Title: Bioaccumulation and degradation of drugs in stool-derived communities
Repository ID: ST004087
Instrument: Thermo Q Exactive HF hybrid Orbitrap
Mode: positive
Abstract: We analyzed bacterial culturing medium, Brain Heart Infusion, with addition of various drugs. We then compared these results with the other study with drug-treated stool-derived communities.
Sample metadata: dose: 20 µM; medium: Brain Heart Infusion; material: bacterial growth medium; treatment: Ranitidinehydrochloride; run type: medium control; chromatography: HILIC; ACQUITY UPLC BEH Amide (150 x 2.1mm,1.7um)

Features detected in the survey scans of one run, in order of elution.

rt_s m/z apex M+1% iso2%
96 192.1497 4.4e5 - -
96 148.0969 3.6e6 - -
96 570.3137 1.3e6 32 -
96 199.1886 1.2e6 - -
96 257.1283 8.4e5 - -
96 623.3402 8.2e5 38 -
96 439.2554 6.8e5 26 -
96 327.0082 4.2e5 - -
96 250.1287 4.1e5 - -
96 374.2288 3.9e5 - -
96 592.2957 3.7e5 - -
97 463.2414 2.2e6 24 -
97 271.1660 9.0e5 - -
97 374.1746 8.2e5 - -
97 343.0589 8.0e5 - -
97 376.1867 6.8e5 - -
97 185.0922 6.1e5 - -
97 288.1918 5.5e5 - -
97 236.1646 5.1e5 - -
97 204.0867 4.9e5 - -
97 345.2135 4.6e5 - -
97 350.1694 4.4e5 - -
97 195.1493 1.4e6 18 -
97 284.1606 8.5e5 - -
98 141.1023 2.8e6 - -
98 197.1286 1.4e6 - -
98 277.0132 1.1e6 - -
98 209.1285 1.0e6 - -
98 107.0706 9.6e5 - -
98 228.1344 6.4e5 - -
98 135.6184 5.4e5 - -
98 432.1082 3.8e5 - -
98 244.1311 3.8e5 - -
98 140.0820 2.2e6 - -
98 165.1024 1.5e6 - -
98 338.0799 1.4e6 - -
98 119.0354 9.9e5 - -
98 155.1179 9.6e5 - -
98 195.1686 9.3e5 - -
98 232.1446 9.0e5 - -
98 364.2231 7.3e5 - -
98 275.1603 7.1e5 - -
98 116.1072 6.9e5 - -
98 235.9867 6.6e5 - -
98 60.7829 6.4e5 - -
98 539.1802 6.2e5 35 -
98 265.1176 5.9e5 - -
98 136.5074 5.8e5 - -
98 188.1645 5.8e5 - -
98 181.9883 5.5e5 - -
98 89.0601 5.4e5 - -
98 383.1675 5.4e5 - -
98 384.0853 5.4e5 - -
98 60.7839 5.2e5 - -
98 244.1184 4.6e5 - -
98 379.1064 4.4e5 - -
98 321.1478 4.1e5 - -
98 117.0661 4.0e5 - -
98 338.2076 3.6e5 - -
98 315.1706 3.4e5 - -
98 84.0812 3.1e6 - -
98 195.1129 2.2e6 9 -
98 315.1452 1.3e6 - -
98 227.1502 1.3e6 - -
98 507.2430 1.1e6 - -
98 428.2143 9.3e5 - -
98 287.0697 5.3e5 - -
99 158.0924 5.2e5 - -
99 222.1126 4.4e6 13 -
99 354.1345 3.2e6 13 -
99 103.0545 5.0e5 - -
99 457.2658 4.4e5 - -
99 98.0716 3.7e5 - -
99 166.0725 3.7e5 - -
99 328.9155 3.5e5 - -
99 146.0965 3.5e5 - -
99 352.1729 3.4e5 - -
100 97.0764 3.2e6 - -
100 340.1691 8.2e5 - -
100 115.0868 6.3e5 - -
100 285.1438 6.1e5 - -
100 541.1230 5.6e5 - -
100 99.0556 4.4e5 - -
100 229.1183 2.4e6 12 -
100 169.0608 2.3e6 - -
100 379.1726 2.1e6 19 -
100 217.1184 1.3e6 - -
100 113.1076 1.1e6 - -
100 267.1703 9.9e5 - -
100 179.1179 9.4e5 - -
100 245.0769 9.0e5 - -
100 340.0228 7.3e5 - -
100 243.1161 6.0e5 - -
100 253.1549 5.8e5 - -
100 189.1135 5.6e5 - -
100 415.1975 5.4e5 - -
100 536.3082 4.6e5 - -
100 484.0762 4.1e5 - -
100 293.1471 3.7e5 - -
100 96.0448 3.6e5 - -
